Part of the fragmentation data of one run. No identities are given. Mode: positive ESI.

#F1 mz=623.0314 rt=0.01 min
other peaks [0-10%]: [289.9267 333.9357 351.9473 457.9767]
main peaks [10-100%]: [331.9395 393.9601 413.9685 415.9638 455.9805 475.9876 477.9836 540.0026 541.0052 558.0142 623.0314]

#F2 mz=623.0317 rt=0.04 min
other peaks [0-10%]: [289.9244 331.9394 351.9448 353.9445 373.9528 457.9773 478.9817 559.0161]
main peaks [10-100%]: [393.9611 413.9677 415.9635 455.9804 475.9875 477.9835 540.0031 541.0051 558.0136 623.0317]

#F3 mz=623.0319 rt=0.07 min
other peaks [0-10%]: [289.9271 291.9221 331.9400 351.9480 353.9432 373.9522 457.9765 478.9799 541.0061]
main peaks [10-100%]: [393.9602 413.9673 415.9644 455.9806 475.9888 477.9836 540.0021 558.0139 623.0316]

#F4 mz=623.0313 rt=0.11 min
other peaks [0-10%]: [269.9172 289.9265 329.9446 331.9401 351.9472 353.9421 457.9760 478.9800]
main peaks [10-100%]: [393.9615 413.9676 415.9632 455.9796 475.9875 477.9838 540.0020 541.0071 558.0139 623.0316]

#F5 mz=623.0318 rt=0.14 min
other peaks [0-10%]: [289.9262 331.9395 351.9473 353.9435 457.9769 478.9845]
main peaks [10-100%]: [393.9605 413.9679 415.9644 455.9799 475.9874 477.9835 540.0031 541.0066 558.0144 623.0317]

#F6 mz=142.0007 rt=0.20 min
other peaks [0-10%]: [60.8991 71.9037 101.9715 111.9827 116.9451 138.9945 139.9687]
main peaks [10-100%]: [98.9333 100.9673 112.9900 118.9810 119.9828 125.9990 134.9623 136.9942 137.9971]

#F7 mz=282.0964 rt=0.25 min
other peaks [0-10%]: [80.9987 137.0471 144.0139 249.1136 253.0917]
main peaks [10-100%]: [110.0314 122.0336 123.0415 124.0491 221.1161 253.1456]

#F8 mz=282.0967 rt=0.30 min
other peaks [0-10%]: [80.9990 137.0473 144.0138 204.0877 249.1139]
main peaks [10-100%]: [110.0314 122.0337 123.0416 124.0489 221.1162 253.0918 253.1460]

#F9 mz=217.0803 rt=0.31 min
main peaks [10-100%]: [80.9995 84.9148 98.9341 102.9298 116.9477 122.0327 123.0435 132.0309 132.9997 134.9618 136.9941 148.0156 150.0594 151.0125 152.9746 166.9906 168.0719 217.0810]

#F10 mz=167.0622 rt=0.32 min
other peaks [0-10%]: [82.0024 102.9286 107.0203 118.9806 123.0390 136.9943]
main peaks [10-100%]: [80.9988 84.9146 122.0331 139.0628 167.0627]

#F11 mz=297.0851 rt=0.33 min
other peaks [0-10%]: [80.9990 188.0897]
main peaks [10-100%]: [122.0336 123.0403 297.0854]

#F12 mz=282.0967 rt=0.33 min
other peaks [0-10%]: [80.9989 137.0474 144.0140 253.0909]
main peaks [10-100%]: [110.0315 122.0335 123.0415 124.0489 221.1154 253.1449]

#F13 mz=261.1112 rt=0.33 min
other peaks [0-10%]: [122.0327 123.0418 146.0583 147.0462 149.0484 174.9962 195.0312 198.0169 199.0717 200.0801 210.0030 214.9280 222.0489 228.0121 233.0589 245.0665]
main peaks [10-100%]: [232.0539 261.1116]

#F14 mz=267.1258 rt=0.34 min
other peaks [0-10%]: [82.0051 110.0319 136.0266 150.0335 167.0621 192.0854 202.0717 265.1693]
main peaks [10-100%]: [80.9987 122.0334 123.0414 124.0477 139.0634 174.0729 209.1145 237.1131 239.1279 267.1264]

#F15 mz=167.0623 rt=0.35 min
other peaks [0-10%]: [84.9146 123.0400 136.9934 167.0614]
main peaks [10-100%]: [80.9990 122.0344 139.0638]

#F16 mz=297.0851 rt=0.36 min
other peaks [0-10%]: [80.9990 163.0673 188.0886]
main peaks [10-100%]: [122.0338 123.0402 297.0846]

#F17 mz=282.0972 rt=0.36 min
other peaks [0-10%]: [80.9987 137.0478 144.0137 249.1147 253.1449]
main peaks [10-100%]: [110.0314 122.0337 123.0413 124.0486 221.1160 253.0904]

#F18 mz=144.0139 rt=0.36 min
other peaks [0-10%]: [113.9933 114.9864]
main peaks [10-100%]: [111.9821 112.9900 126.0002 144.0139]

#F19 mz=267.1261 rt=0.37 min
other peaks [0-10%]: [100.0334 110.0307 136.0275 137.0479 139.0385 150.0335 174.0729 192.0860 249.1118]
main peaks [10-100%]: [80.9987 122.0335 123.0413 124.0494 139.0633 209.1148 237.1124 239.1284 267.1264]

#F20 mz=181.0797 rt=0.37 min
other peaks [0-10%]: [82.0008 91.0105 97.9270 101.9079 106.0238 113.9244 131.9362 137.0470 140.0656 162.0615 164.0514]
main peaks [10-100%]: [80.9989 122.0344 123.0409 139.0636 181.0803]

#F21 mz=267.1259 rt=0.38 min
other peaks [0-10%]: [110.0308 118.0478 128.0341 192.0853 210.1169 221.1154 238.1149 249.1134]
main peaks [10-100%]: [80.9989 122.0337 123.0412 124.0488 136.0269 139.0626 209.1146 237.1120 239.1279 267.1267]

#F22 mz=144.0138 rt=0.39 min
other peaks [0-10%]: [113.9943]
main peaks [10-100%]: [111.9818 112.9900 126.0000 144.0143]

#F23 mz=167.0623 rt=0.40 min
other peaks [0-10%]: [79.0097 100.9660 107.0327 110.0195 116.9277 120.0420 147.0580 148.0093 149.0380 165.0438]
main peaks [10-100%]: [80.9985 84.9139 122.0334 123.0439 125.0334 138.9936 139.0629 167.0596]

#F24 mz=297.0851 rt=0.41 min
other peaks [0-10%]: [80.9988 163.0673 188.0904]
main peaks [10-100%]: [122.0337 123.0400 297.0849]

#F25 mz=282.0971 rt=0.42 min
other peaks [0-10%]: [137.0472 144.0135 204.0873 253.1465]
main peaks [10-100%]: [110.0314 122.0337 123.0415 124.0491 221.1163 253.0915]

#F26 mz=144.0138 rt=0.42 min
other peaks [0-10%]: [113.9933]
main peaks [10-100%]: [111.9818 112.9898 126.0000 144.0135]

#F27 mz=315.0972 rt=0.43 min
other peaks [0-10%]: [183.0301 211.0483 221.0614 252.0785 269.0867]
main peaks [10-100%]: [80.9989 122.0335 123.0407 130.9796 137.0475 138.0305 139.0626 167.0628 179.0225 192.0310 210.0448 220.0549 251.0759]

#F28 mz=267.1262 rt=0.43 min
other peaks [0-10%]: [99.0024 110.0303 184.0578]
main peaks [10-100%]: [80.9985 122.0334 123.0420 124.0488 136.0258 139.0624 150.0334 167.0627 174.0727 202.0713 209.1143 237.1127 239.1284 265.1708 267.1278]

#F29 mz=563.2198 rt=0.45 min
other peaks [0-10%]: [167.0623 249.1130 254.0968 282.0941 442.1503 545.2086]
main peaks [10-100%]: [110.0313 122.0334 123.0414 124.0494 221.1167 253.0918 263.0761 264.0834 265.0889 281.0902 283.1035 563.2188]

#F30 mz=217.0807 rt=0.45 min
main peaks [10-100%]: [80.9994 110.0315 112.0359 122.0332 123.0408 124.0463 130.0295 132.9234 135.0380 144.0128 150.0574 150.9363 158.0289 159.0349 168.0728 168.9480 198.0873 217.0829]

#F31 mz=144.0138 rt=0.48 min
other peaks [0-10%]: [113.9934 114.9865]
main peaks [10-100%]: [111.9821 112.9899 126.0002 144.0138]

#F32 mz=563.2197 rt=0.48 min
other peaks [0-10%]: [125.0540 233.0639 249.1146 254.0976 282.0952 545.2065]
main peaks [10-100%]: [110.0315 122.0338 123.0414 124.0493 221.1167 253.0918 263.0766 264.0836 265.0908 281.0895 283.1051 563.2202]

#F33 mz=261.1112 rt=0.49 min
other peaks [0-10%]: [114.9850 123.0421 149.0482 173.0518 174.0738 184.0577 190.0167 191.0244 215.0274 231.0452]
main peaks [10-100%]: [147.0455 199.0710 200.0770 222.0462 232.0553 233.0608 245.0640 261.1113]

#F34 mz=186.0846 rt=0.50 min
other peaks [0-10%]: [83.0058 84.0361 91.0119 94.0224 98.0181 100.0334 110.0567 112.0353 138.0553 138.9842 140.0733 142.0309 144.0471 148.0073 168.0488 181.0013]
main peaks [10-100%]: [82.0189 186.0846]

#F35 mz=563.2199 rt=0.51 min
other peaks [0-10%]: [125.0527 167.0624 249.1144 254.0978 265.0906 282.0952 545.2089]
main peaks [10-100%]: [110.0313 122.0340 123.0413 124.0495 221.1165 253.0916 263.0774 264.0845 281.0884 283.1037 563.2190]

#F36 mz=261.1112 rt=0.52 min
other peaks [0-10%]: [122.0341 148.0462 186.0632 200.0791 217.0283]
main peaks [10-100%]: [114.9813 147.0458 149.0491 173.0537 191.0231 195.0315 199.0715 222.0448 231.0496 232.0554 233.0611 245.0620 261.1122]

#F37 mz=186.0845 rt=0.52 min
other peaks [0-10%]: [72.8900 79.0081 83.0046 93.0260 94.0213 100.0344 110.0582 112.9900 115.0139 116.9277 138.0587 138.9837 144.0459 168.0486 168.0762 181.0028]
main peaks [10-100%]: [82.0195 186.0843]

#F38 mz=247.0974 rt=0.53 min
main peaks [10-100%]: [80.9981 122.0342 123.0413 133.0388 134.0365 147.0587 160.0555 161.0388 173.0648 174.0735 175.0707 176.0782 189.0859 202.0723 215.0641 219.1002 221.1146 247.0963]

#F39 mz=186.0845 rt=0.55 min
other peaks [0-10%]: [83.0034 91.0102 94.0230 100.0339 105.0298 109.0266 116.9311 118.9279 120.9679 138.0576 138.9815 140.9794 144.0450 168.0704 169.0538 180.9993]
main peaks [10-100%]: [82.0194 186.0844]

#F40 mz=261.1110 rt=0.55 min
other peaks [0-10%]: [200.0811 215.0292]
main peaks [10-100%]: [114.9816 146.0358 147.0461 149.0482 173.0523 191.0248 195.0323 199.0701 211.0739 216.0357 222.0461 231.0459 232.0546 233.0604 245.0647 261.1111]

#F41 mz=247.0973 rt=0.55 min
main peaks [10-100%]: [80.9990 122.0345 123.0416 133.0416 134.0335 159.0487 160.0562 161.0412 173.0689 174.0738 175.0689 176.0780 202.0715 204.0879 215.0657 219.1002 221.1156 247.0985]

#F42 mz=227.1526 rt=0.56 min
other peaks [0-10%]: [82.0204 95.0423 110.0187 114.0523 116.9336 125.0295 131.9416 132.0134 134.0597 174.9568 182.0896 183.0738 196.1122]
main peaks [10-100%]: [83.0403 100.0705 123.0451 170.0511 209.1401]

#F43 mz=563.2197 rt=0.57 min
other peaks [0-10%]: [125.0530 137.0471 233.0631 254.0963 281.1431]
main peaks [10-100%]: [110.0317 122.0341 123.0414 124.0495 221.1159 253.0927 263.0761 264.0838 265.0921 281.0884 282.0969 283.1042 563.2198]

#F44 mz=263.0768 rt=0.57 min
other peaks [0-10%]: [114.9830 122.0336 123.0414 149.0494 173.0541 178.0023 191.0238 195.0324 200.0782 231.0466 233.0607 245.0650]
main peaks [10-100%]: [147.0446 199.0710 222.0458 232.0544 261.1106 263.0770]

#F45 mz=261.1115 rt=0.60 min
other peaks [0-10%]: [178.0008 190.0164 211.0715 216.0351]
main peaks [10-100%]: [114.9821 147.0451 149.0483 173.0518 191.0236 195.0327 199.0719 200.0802 222.0453 231.0478 232.0553 233.0597 245.0646 261.1121]

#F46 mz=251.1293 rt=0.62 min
other peaks [0-10%]: [80.9988 110.0332 124.0484 136.0776 183.0293 192.0325 223.1324 251.1297]
main peaks [10-100%]: [122.0338 123.0417 179.0216 210.0452 220.0523 249.1754]

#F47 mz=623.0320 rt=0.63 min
other peaks [0-10%]: [289.9255 291.9227 331.9406 351.9461 353.9461 395.9582 457.9764]
main peaks [10-100%]: [393.9607 413.9671 415.9640 455.9799 475.9880 477.9842 540.0029 541.0054 558.0141 623.0321]

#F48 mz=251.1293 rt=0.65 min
other peaks [0-10%]: [114.0518 136.0771 162.0679 180.0238 183.0306 221.0550 249.1364 251.1281]
main peaks [10-100%]: [80.9987 122.0337 123.0419 124.0457 179.0213 192.0336 210.0447 220.0545 223.1327 249.1757]

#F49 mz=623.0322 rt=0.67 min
other peaks [0-10%]: [269.9178 289.9257 331.9398 351.9469 353.9415 395.9573 457.9778]
main peaks [10-100%]: [393.9607 413.9680 415.9626 455.9799 475.9880 477.9830 540.0030 541.0061 558.0137 623.0315]

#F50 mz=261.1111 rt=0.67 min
other peaks [0-10%]: [114.9845 123.0446 130.0246 147.0460 148.0510 150.9347 170.0275 172.0565 191.0228 213.0474 222.0435 231.0478 242.1197 245.0657 259.0947]
main peaks [10-100%]: [199.0709 232.0563 261.1115]

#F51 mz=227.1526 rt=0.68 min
other peaks [0-10%]: [79.0052 84.0446 91.0137 96.0400 101.0720 105.0295 109.0256 123.0442 124.0364 130.0268 134.0629 146.9268 161.0674 227.1548]
main peaks [10-100%]: [83.0402 100.0706 174.9567 209.1402]

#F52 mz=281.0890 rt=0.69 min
other peaks [0-10%]: [80.9989 165.0467]
main peaks [10-100%]: [110.0315 122.0337 123.0416 124.0479 281.0887]

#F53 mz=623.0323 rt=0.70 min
other peaks [0-10%]: [289.9249 331.9392 351.9483 353.9423 415.9654 457.9766 478.9859 541.0050 559.0174]
main peaks [10-100%]: [393.9604 413.9671 455.9804 475.9887 477.9844 540.0029 558.0146 623.0322]

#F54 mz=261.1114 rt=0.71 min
other peaks [0-10%]: [110.0583 123.0415 130.0284 136.0418 147.0443 156.1065 158.0427 158.0708 191.0251 195.0319 199.0741 200.0769 218.0947 232.0536 245.0646 259.0948 259.1262]
main peaks [10-100%]: [261.1108]

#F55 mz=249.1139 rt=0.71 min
other peaks [0-10%]: [122.0336 124.0466 174.0718 188.0786 190.0730 203.9078 204.0875 211.0481 215.0641 249.1120]
main peaks [10-100%]: [123.0416 162.0706 179.0220 183.0289 192.0324 210.0452 220.0528]

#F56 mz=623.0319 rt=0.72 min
other peaks [0-10%]: [287.9293 289.9258 331.9380 351.9472 373.9540 457.9785 478.9857 559.0161]
main peaks [10-100%]: [393.9599 413.9686 415.9630 455.9806 475.9871 477.9836 540.0032 541.0059 558.0153 623.0318]

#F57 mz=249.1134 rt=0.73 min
other peaks [0-10%]: [80.9984 135.0304 136.0767 165.0171 176.0545 183.0328 203.9128 204.0877 204.9203 215.0621]
main peaks [10-100%]: [82.0070 122.0343 123.0416 124.0466 179.0218 192.0321 210.0445 220.0549]

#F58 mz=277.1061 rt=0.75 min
other peaks [0-10%]: [105.0289 148.9892 160.0102 165.0445 174.0642 233.0672 234.9303 248.0493 251.0812 260.1036 275.0983 275.1240]
main peaks [10-100%]: [80.9989 122.0325 123.0410 147.0581 259.0942 277.1085]

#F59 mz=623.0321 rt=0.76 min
other peaks [0-10%]: [269.9192 289.9266 331.9407 333.9356 351.9470 353.9423 457.9750 541.0064 559.0175]
main peaks [10-100%]: [393.9599 413.9684 415.9647 455.9802 475.9884 477.9832 540.0032 558.0146 623.0324]

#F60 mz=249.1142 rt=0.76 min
other peaks [0-10%]: [82.0077 122.0323 162.0681 183.0294 190.0962 192.0350 204.9206 231.0954 247.1310]
main peaks [10-100%]: [123.0412 124.0458 179.0228 210.0440 220.0531]

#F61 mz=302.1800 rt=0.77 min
other peaks [0-10%]: [84.0365 103.0522 123.0401 124.0377 124.0857 132.0299 147.0465 162.0583 165.0609 230.1010 240.9978 287.1058]
main peaks [10-100%]: [81.0237 102.0499 123.0793 128.0711 136.0434 302.1793]

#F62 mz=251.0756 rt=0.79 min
other peaks [0-10%]: [122.0340 147.0219 152.0061 203.9111 204.0835 204.9220 211.0492 221.0541 234.0448 249.1102]
main peaks [10-100%]: [123.0411 179.0223 183.0318 192.0318 210.0448 220.0543 249.1751 251.0754]

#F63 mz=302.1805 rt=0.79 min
other peaks [0-10%]: [84.0352 103.0546 144.0129 263.8842 300.1548]
main peaks [10-100%]: [81.0235 102.0497 123.0793 128.0688 302.1808]

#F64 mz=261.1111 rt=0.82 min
other peaks [0-10%]: [82.0042 106.0244 117.0330 132.0486 149.0488 160.0482 161.0580 169.0548 175.0494 184.0585 185.0697 199.0722 200.1006 232.0487 242.1179 259.0972 259.1250]
main peaks [10-100%]: [261.1117]

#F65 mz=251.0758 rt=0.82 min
other peaks [0-10%]: [122.0348 124.0475 180.0286 203.9138 204.9225 211.0468 212.0422 222.0469 249.1049 249.1339 249.1724]
main peaks [10-100%]: [123.0418 179.0220 183.0301 192.0309 210.0445 220.0535 251.0754]

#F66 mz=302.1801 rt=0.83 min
other peaks [0-10%]: [84.0361 103.0525 121.0608 123.0417 124.0825 148.0644 184.1418 300.1561]
main peaks [10-100%]: [81.0229 102.0498 123.0790 128.0714 302.1772]

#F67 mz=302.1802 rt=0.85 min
other peaks [0-10%]: [81.0250 95.0444 103.0521 110.0338 124.0817 175.0875 263.8853]
main peaks [10-100%]: [84.0355 102.0499 123.0794 128.0706 302.1805]

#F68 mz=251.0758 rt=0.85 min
other peaks [0-10%]: [122.0319 147.0234 165.0163 178.0147 180.0234 203.9117 212.0414 221.0517 249.1768]
main peaks [10-100%]: [123.0413 179.0210 183.0312 192.0323 210.0448 211.0475 220.0543 251.0756]

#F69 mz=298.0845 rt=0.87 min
main peaks [10-100%]: [110.0322 122.0334 123.0414 124.0495 136.0349 137.0466 139.0637 144.0133 148.0093 164.0612 167.0633 204.0877 221.1148 223.0796 251.0774 253.0919 281.0890 296.1638]

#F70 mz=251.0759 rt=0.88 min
other peaks [0-10%]: [123.0410 168.8955 180.0289 203.9140 211.0471 249.1765]
main peaks [10-100%]: [179.0223 183.0314 192.0315 210.0443 220.0529 251.0753]

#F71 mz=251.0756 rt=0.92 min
other peaks [0-10%]: [165.0180 178.0177 180.0279 212.0432 221.0548 234.0482]
main peaks [10-100%]: [179.0224 183.0298 192.0320 210.0448 211.0481 220.0535 251.0773]

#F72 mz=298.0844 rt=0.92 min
main peaks [10-100%]: [110.0318 122.0331 123.0417 124.0492 137.0454 139.0628 141.9976 144.0135 148.0077 164.0602 167.0616 221.1148 223.0776 251.0767 253.0908 263.0766 281.0889 296.1299]

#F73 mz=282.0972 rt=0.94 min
other peaks [0-10%]: [111.0349 122.0335 125.0519 137.0465 139.0615 144.0135 204.0874]
main peaks [10-100%]: [110.0315 123.0415 124.0490 221.1157 253.0910]

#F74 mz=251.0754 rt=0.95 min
other peaks [0-10%]: [98.9830 123.0431 152.0084 211.0508 212.0450 221.0577 222.0502 234.0472]
main peaks [10-100%]: [179.0224 183.0302 192.0322 210.0445 220.0544 251.0760]

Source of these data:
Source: Pseudo-nitzschia multistriata
MS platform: impact HD
Sample: extract: methanol; C18 solid phase extraction; material: culture supernatant (exometabolome)
Data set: Pseudo-nitzschia multistriata
Tags: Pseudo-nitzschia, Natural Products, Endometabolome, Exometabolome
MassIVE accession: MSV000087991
